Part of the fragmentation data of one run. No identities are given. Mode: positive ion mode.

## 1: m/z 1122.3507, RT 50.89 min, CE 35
343.0284/60
678.2585/37
738.0602/31
766.0305/114
778.0641/76
779.3083/23
790.1230/92
876.1412/35
878.3539/169
879.1633/51
890.0939/415
890.8630/26
970.3114/31
990.1697/999
991.1628/113
1008.1923/38

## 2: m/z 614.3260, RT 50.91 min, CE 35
270.2142/47
289.2159/144
321.0705/270
351.0571/87
397.4778/270
398.3044/214
441.8839/116
469.3459/131
498.0942/131
498.7170/92
509.0076/190
509.9190/68
523.1064/149
533.0602/51
536.9899/205
552.6366/134
558.3754/122
566.3260/793
567.4962/175
587.3661/50
595.9161/999
597.3513/285

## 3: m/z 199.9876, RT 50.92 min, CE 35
158.8935/999

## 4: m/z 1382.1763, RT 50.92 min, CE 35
1138.9734/999
1345.6208/990

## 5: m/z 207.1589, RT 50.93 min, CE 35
88.9570/237
106.9588/25
123.0691/23
133.1002/474
145.0730/281
147.1341/33
150.9902/999
165.9764/63
179.0203/47
189.0197/112

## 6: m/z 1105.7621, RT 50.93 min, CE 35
947.0969/624
972.1536/695
1091.8748/999

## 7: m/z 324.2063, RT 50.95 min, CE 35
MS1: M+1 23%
212.1508/31
268.1572/999

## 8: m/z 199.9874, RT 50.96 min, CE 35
158.8457/999
182.0827/21

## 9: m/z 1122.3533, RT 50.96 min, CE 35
650.1130/27
757.7562/37
766.1229/21
767.1741/22
778.2133/317
779.4279/21
859.2559/22
878.4569/77
890.3671/112
970.2555/46
990.1897/999
991.1599/356
1034.0005/24
1091.5126/44

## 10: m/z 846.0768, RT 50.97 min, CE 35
324.6859/475
548.4340/117
741.0245/183
773.1629/108
792.8864/89
802.6622/372
811.0503/527
825.7947/471
827.2532/535
828.6884/999

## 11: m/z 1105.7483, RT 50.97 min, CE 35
905.3458/277
1041.5422/657
1059.8254/597
1069.0612/458
1088.0477/999

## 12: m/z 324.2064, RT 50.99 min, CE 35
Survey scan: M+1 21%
212.1824/36
268.1526/999

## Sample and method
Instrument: LTQ-FT (Thermo Fisher Scientific)
Sample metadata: a blank or control run
Project: LC-MS analysis of parsley
